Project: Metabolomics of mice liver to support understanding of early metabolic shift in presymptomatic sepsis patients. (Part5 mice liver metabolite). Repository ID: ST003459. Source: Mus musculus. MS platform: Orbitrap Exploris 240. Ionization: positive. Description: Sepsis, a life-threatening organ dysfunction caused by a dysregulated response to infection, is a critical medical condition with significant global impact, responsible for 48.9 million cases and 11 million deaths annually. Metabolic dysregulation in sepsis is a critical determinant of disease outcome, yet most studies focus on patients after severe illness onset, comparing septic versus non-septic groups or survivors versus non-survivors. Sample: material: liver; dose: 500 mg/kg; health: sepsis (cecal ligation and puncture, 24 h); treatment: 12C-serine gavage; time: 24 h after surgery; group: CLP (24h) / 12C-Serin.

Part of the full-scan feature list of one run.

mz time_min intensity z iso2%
305.269 10.28 1.5e5 - -
359.243 10.28 1.2e5 - -
326.269 10.28 9.7e4 - -
410.348 10.28 9.7e4 - -
513.322 10.28 9.4e4 - -
548.452 10.28 9.3e4 - -
526.431 10.28 8.6e4 - -
300.290 10.28 8.0e4 - -
197.154 10.28 7.8e4 - -
716.437 10.28 7.8e4 - -
343.296 10.28 7.8e4 - -
154.123 10.28 7.2e4 - -
600.698 10.28 7.2e4 - -
136.990 10.28 7.0e4 - -
336.311 10.28 6.8e4 - -
141.001 10.28 5.9e4 - -
385.154 10.29 4.1e5 - -
311.295 10.29 1.4e5 - -
111.080 10.29 9.1e4 - -
268.227 10.29 6.5e4 - -
678.479 10.29 6.3e4 - -
265.253 10.30 8.5e4 - -
285.298 10.30 8.2e4 - -
187.133 10.30 8.1e4 - -
207.174 10.30 6.6e4 - -
229.143 10.30 6.3e4 - -
283.263 10.31 3.8e5 - -
325.235 10.31 1.4e5 - -
135.080 10.31 8.2e4 - -
489.314 10.31 7.0e4 - -
225.185 10.31 5.9e4 - -
345.257 10.32 8.4e4 - -
193.143 10.32 8.1e4 - -
244.191 10.32 7.9e4 - -
590.426 10.32 7.6e4 - -
109.065 10.32 6.4e4 - -
399.272 10.33 9.7e4 - -
213.160 10.33 7.6e4 - -
237.185 10.33 7.0e4 - -
289.274 10.33 7.0e4 - -
103.075 10.33 6.7e4 - -
246.178 10.33 6.6e4 - -
848.513 10.34 7.6e4 - -
313.310 10.34 5.5e4 - -
619.527 10.34 5.4e4 - -
440.869 10.34 5.3e4 - -
370.295 10.35 1.7e5 - -
415.211 10.35 7.3e4 - -
213.185 10.35 7.3e4 - -
267.231 10.35 7.0e4 - -
700.262 10.35 6.9e4 - -
521.829 10.36 8.7e4 - -
237.221 10.36 7.3e4 - -
114.055 10.36 6.8e4 - -
153.127 10.36 5.6e4 - -
143.107 10.37 6.4e4 - -
318.264 10.39 7.6e4 - -
246.863 10.39 7.5e4 - -
414.321 10.40 9.6e4 - -
467.875 10.40 8.7e4 - -
601.374 10.40 5.8e4 - -
321.240 10.41 8.7e4 - -
253.142 10.41 6.6e4 - -
135.102 10.42 7.9e4 - -
458.348 10.42 7.8e4 - -
587.868 10.42 7.4e4 - -
347.125 10.42 6.7e4 - -
185.154 10.42 6.2e4 - -
193.970 10.42 6.0e4 - -
88.039 10.42 5.9e4 - -
463.343 10.43 9.1e4 - -
350.327 10.43 5.7e4 - -
177.956 10.43 5.6e4 - -
296.899 10.44 7.5e4 - -
73.969 10.44 6.3e4 - -
207.159 10.44 6.1e4 - -
133.960 10.44 5.4e4 - -
471.236 10.45 4.8e5 1 -
364.342 10.45 4.6e5 1 -
444.299 10.45 3.2e5 - -
449.254 10.45 2.8e5 - -
487.211 10.45 1.6e5 - -
347.316 10.45 1.5e5 - -
284.267 10.45 8.3e4 - -
521.773 10.45 6.8e4 - -
233.175 10.45 6.6e4 - -
471.796 10.45 6.6e4 - -
67.054 10.45 6.4e4 - -
326.147 10.45 6.4e4 - -
481.891 10.45 5.8e4 - -
505.390 10.46 1.4e5 - -
820.599 10.46 8.9e4 - -
98.079 10.46 8.0e4 - -
244.227 10.46 7.5e4 - -
327.078 10.46 7.4e4 - -
479.371 10.46 6.9e4 - -
371.101 10.47 3.6e5 1 -
131.070 10.47 7.4e4 - -
125.032 10.47 7.1e4 - -
143.070 10.47 6.8e4 - -
85.101 10.47 6.6e4 - -
434.852 10.47 6.4e4 - -
614.484 10.47 5.7e4 - -
119.086 10.47 5.3e4 - -
776.573 10.48 1.2e5 - -
135.117 10.48 8.3e4 - -
495.224 10.48 7.1e4 - -
615.455 10.48 6.9e4 - -
193.159 10.48 6.5e4 - -
174.962 10.48 6.1e4 - -
196.126 10.50 6.4e4 - -
228.232 10.51 3.9e5 - -
608.384 10.51 5.3e4 - -
732.547 10.52 2.1e5 1 -
314.269 10.53 1.6e5 - -
548.452 10.53 7.3e4 - -
684.296 10.53 7.0e4 - -
689.525 10.54 1.3e5 - -
565.855 10.54 8.3e4 - -
88.022 10.54 7.2e4 - -
89.964 10.54 6.0e4 - -
467.301 10.54 6.0e4 - -
415.211 10.55 7.5e4 - -
193.122 10.55 7.2e4 - -
279.232 10.56 1.7e5 - -
469.296 10.56 7.9e4 - -
237.221 10.56 6.7e4 - -
313.178 10.56 6.4e4 - -
103.050 10.56 6.3e4 - -
253.142 10.56 6.2e4 - -
505.892 10.57 9.7e4 - -
183.174 10.57 7.9e4 - -
109.065 10.57 7.4e4 - -
782.569 10.57 6.9e4 - -
479.371 10.57 6.7e4 - -
249.206 10.57 6.5e4 - -
321.206 10.57 6.4e4 - -
365.303 10.57 6.4e4 - -
408.368 10.58 6.3e5 1 -
600.468 10.58 5.4e5 1 -
515.262 10.58 2.9e5 1 -
493.281 10.58 2.6e5 - -
531.236 10.58 1.1e5 - -
391.342 10.58 9.6e4 - -
213.185 10.58 8.6e4 - -
564.359 10.58 8.5e4 - -
149.961 10.58 8.2e4 - -
244.227 10.58 7.6e4 - -
123.055 10.58 7.0e4 - -
250.086 10.59 3.1e5 - -
362.211 10.59 2.1e5 - -
384.194 10.59 1.3e5 - -
328.321 10.59 6.2e4 - -
246.178 10.59 6.1e4 - -
287.269 10.59 5.8e4 - -
556.442 10.60 5.5e5 1 -
379.238 10.60 4.5e5 1 -
135.080 10.60 1.1e5 - -
572.454 10.60 1.0e5 - -
237.185 10.60 8.0e4 - -
457.400 10.60 7.8e4 - -
291.195 10.60 6.8e4 - -
119.086 10.60 6.7e4 - -
142.086 10.60 6.0e4 - -
215.126 10.60 6.0e4 - -
87.084 10.62 2.3e5 - -
649.304 10.62 9.1e4 - -
337.272 10.62 8.8e4 - -
359.243 10.62 8.5e4 - -
139.075 10.62 7.2e4 - -
185.154 10.62 6.6e4 - -
446.802 10.62 6.1e4 - -
771.476 10.63 1.3e5 - -
441.330 10.63 1.2e5 - -
463.343 10.63 1.1e5 - -
258.214 10.63 9.7e4 - -
142.123 10.63 9.3e4 - -
155.107 10.64 5.0e5 - -
173.117 10.64 2.6e5 - -
188.128 10.64 2.3e5 - -
189.112 10.64 1.4e5 - -
194.115 10.65 6.4e5 - -
285.242 10.65 6.2e5 1 -
341.209 10.65 1.5e5 - -
352.246 10.65 1.2e5 - -
361.306 10.65 1.1e5 - -
187.133 10.65 1.0e5 - -
67.054 10.65 8.0e4 - -
320.279 10.65 7.8e4 - -
154.123 10.65 7.0e4 - -
210.110 10.65 7.0e4 - -
369.384 10.65 6.5e4 - -
469.393 10.66 1.5e5 - -
776.574 10.66 1.2e5 - -
144.983 10.67 6.5e4 - -
601.374 10.67 5.9e4 - -
749.463 10.68 1.6e5 2 -
624.236 10.68 8.7e4 - -
363.311 10.68 8.4e4 - -
93.070 10.68 7.8e4 - -
85.101 10.68 7.6e4 - -
268.227 10.68 6.4e4 - -
440.870 10.68 6.2e4 - -
131.070 10.68 5.8e4 - -
727.450 10.69 2.1e5 2 -
332.860 10.69 7.8e4 - -
318.264 10.69 6.9e4 - -
732.547 10.70 2.0e5 1 -
457.350 10.70 1.0e5 - -
559.289 10.70 1.0e5 - -
70.073 10.70 7.0e4 - -
452.395 10.71 6.6e5 1 -
532.351 10.71 6.4e5 1 -
261.221 10.71 1.7e5 - -
257.247 10.71 1.1e5 - -
158.096 10.71 1.1e5 - -
99.080 10.71 9.9e4 - -
225.185 10.71 8.4e4 - -
600.698 10.71 7.1e4 - -
119.086 10.71 6.1e4 - -
361.222 10.71 6.0e4 - -
688.521 10.72 3.1e5 - -
401.337 10.72 1.8e5 - -
243.195 10.72 7.9e4 - -
113.096 10.72 6.8e4 - -
705.437 10.74 3.4e5 2 -
183.138 10.74 7.3e4 - -
237.221 10.74 6.9e4 - -
103.050 10.74 5.9e4 - -
644.494 10.75 4.3e5 1 -
483.377 10.75 9.9e4 - -
249.206 10.75 6.7e4 - -
683.424 10.76 3.4e5 2 -
300.290 10.76 7.7e4 - -
135.117 10.76 7.4e4 - -
193.159 10.76 6.9e4 - -
619.527 10.76 6.3e4 - -
103.075 10.76 6.1e4 - -
210.110 10.76 5.4e4 - -
368.425 10.77 3.4e5 - -
521.829 10.77 9.2e4 - -
125.032 10.77 7.3e4 - -
136.990 10.77 6.5e4 - -
415.211 10.77 6.1e4 - -
661.411 10.78 4.6e5 2 -
193.970 10.78 6.3e4 - -
557.348 10.79 8.3e4 - -
152.969 10.79 6.3e4 - -
150.113 10.80 6.3e4 - -
518.813 10.81 7.0e4 - -
639.398 10.82 6.6e5 2 -
576.378 10.82 3.1e5 - -
319.284 10.82 9.8e4 - -
287.149 10.82 8.0e4 - -
512.416 10.83 5.7e5 1 -
543.842 10.83 8.3e4 - -
503.887 10.83 8.3e4 - -
277.180 10.83 7.8e4 - -
300.290 10.83 7.5e4 - -
422.311 10.83 7.0e4 - -
207.159 10.83 6.2e4 - -
336.326 10.84 3.2e5 1 -
358.308 10.84 1.1e5 - -
291.195 10.84 8.5e4 - -
183.174 10.84 7.3e4 - -
468.390 10.86 5.7e5 - -
716.517 10.86 1.3e5 - -
535.335 10.86 8.8e4 - -
631.393 10.86 7.3e4 - -
111.080 10.86 7.1e4 - -
206.988 10.86 6.7e4 - -
88.022 10.86 6.5e4 - -
153.127 10.86 6.3e4 - -
579.362 10.86 6.3e4 - -
485.356 10.87 1.7e5 - -
297.279 10.87 8.6e4 - -
479.371 10.87 7.8e4 - -
246.178 10.87 7.4e4 - -
185.154 10.87 6.7e4 - -
503.799 10.87 6.4e4 - -
528.768 10.87 6.3e4 - -
424.363 10.88 3.4e5 - -
281.247 10.88 1.4e5 - -
565.855 10.88 9.3e4 - -
174.962 10.88 8.0e4 - -
193.143 10.88 7.6e4 - -
602.429 10.88 6.7e4 - -
716.437 10.88 6.4e4 - -
672.490 10.89 1.6e5 - -
380.337 10.89 1.5e5 - -
804.490 10.89 7.4e4 - -
746.563 10.89 6.4e4 - -
463.342 10.90 1.5e5 2 -
580.416 10.90 7.5e4 - -
363.310 10.90 7.1e4 - -
113.096 10.90 6.5e4 - -
441.330 10.91 1.6e5 - -
291.232 10.91 9.6e4 - -
503.887 10.91 7.4e4 - -
397.272 10.91 6.3e4 - -
549.507 10.91 6.0e4 - -
315.134 10.92 7.3e4 - -
402.358 10.92 6.3e4 - -
540.447 10.93 4.2e5 1 -
620.403 10.93 2.1e5 - -
628.463 10.93 2.1e5 1 -
536.390 10.93 1.2e5 - -
420.319 10.93 1.0e5 - -
135.102 10.93 7.4e4 - -
326.147 10.93 7.1e4 - -
507.793 10.94 6.6e5 - -
294.920 10.94 5.7e5 - -
521.773 10.94 5.3e5 - -
481.817 10.94 3.7e5 - -
820.600 10.94 1.2e5 - -
517.778 10.94 1.2e5 - -
129.055 10.94 1.1e5 - -
495.224 10.94 9.7e4 - -
558.403 10.94 9.2e4 - -
131.070 10.94 8.0e4 - -
187.133 10.94 7.1e4 - -
135.117 10.94 5.8e4 - -
399.358 10.95 4.6e5 1 -
419.819 10.95 1.1e5 - -
230.183 10.95 7.6e4 - -
154.123 10.95 5.6e4 - -
776.573 10.97 2.0e5 - -
421.340 10.97 8.4e4 - -
601.375 10.97 7.6e4 - -
415.211 10.97 7.2e4 - -
136.990 10.97 7.1e4 - -
144.983 10.97 7.0e4 - -
600.698 10.97 6.4e4 - -
584.437 10.98 2.3e5 1 -
513.322 10.98 1.1e5 - -
461.363 10.98 9.9e4 - -
469.295 10.98 8.6e4 - -
365.303 10.98 8.6e4 - -
468.290 10.99 1.3e5 - -
397.304 10.99 1.1e5 - -
732.547 11.00 3.3e5 1 -
492.364 11.00 1.4e5 - -
85.101 11.00 9.9e4 - -
514.377 11.00 9.6e4 - -
350.947 11.00 8.7e4 - -
143.070 11.00 7.4e4 - -
233.175 11.00 7.0e4 - -
331.889 11.00 6.8e4 - -
135.969 11.00 5.5e4 - -
756.554 11.01 1.2e5 - -
267.231 11.01 8.4e4 - -
434.852 11.01 8.3e4 - -
258.214 11.01 7.6e4 - -
197.117 11.01 6.8e4 - -
619.528 11.01 5.9e4 - -
507.319 11.02 5.5e5 2 -
540.411 11.02 2.4e5 1 -
584.473 11.02 2.0e5 - -
664.428 11.02 1.2e5 - -
470.351 11.02 8.9e4 - -
354.270 11.02 8.2e4 - -
253.214 11.03 6.8e5 1 -
688.521 11.03 4.7e5 1 -
255.232 11.03 3.8e5 1 -
237.221 11.03 1.7e5 - -
760.542 11.03 8.1e4 - -
213.185 11.03 7.3e4 - -
248.258 11.04 9.5e4 - -
242.248 11.04 8.4e4 - -
243.195 11.04 7.2e4 - -
143.107 11.04 6.7e4 - -
533.341 11.04 6.3e4 - -
313.310 11.04 5.9e4 - -
609.881 11.04 5.5e4 - -
952.578 11.05 2.3e5 1 -
244.191 11.05 1.0e5 - -
153.127 11.05 6.7e4 - -
644.494 11.06 6.3e5 1 -
485.306 11.06 4.0e5 1 -
496.385 11.06 2.1e5 - -
700.264 11.06 1.3e5 - -
543.842 11.06 9.1e4 - -
649.304 11.06 7.8e4 - -
185.154 11.06 7.8e4 - -
249.206 11.06 7.5e4 - -
908.552 11.07 3.1e5 1 -
422.327 11.07 1.3e5 - -
286.274 11.07 9.7e4 - -
439.380 11.07 7.1e4 - -
174.962 11.07 5.9e4 - -
708.456 11.09 1.3e5 - -
463.795 11.09 9.6e4 - -
364.834 11.09 9.2e4 - -
71.086 11.10 2.9e5 - -
628.499 11.10 8.7e4 - -
113.132 11.10 8.6e4 - -
673.493 11.10 7.8e4 - -
716.437 11.11 6.9e4 - -
287.269 11.11 6.7e4 - -
452.358 11.12 1.3e5 - -
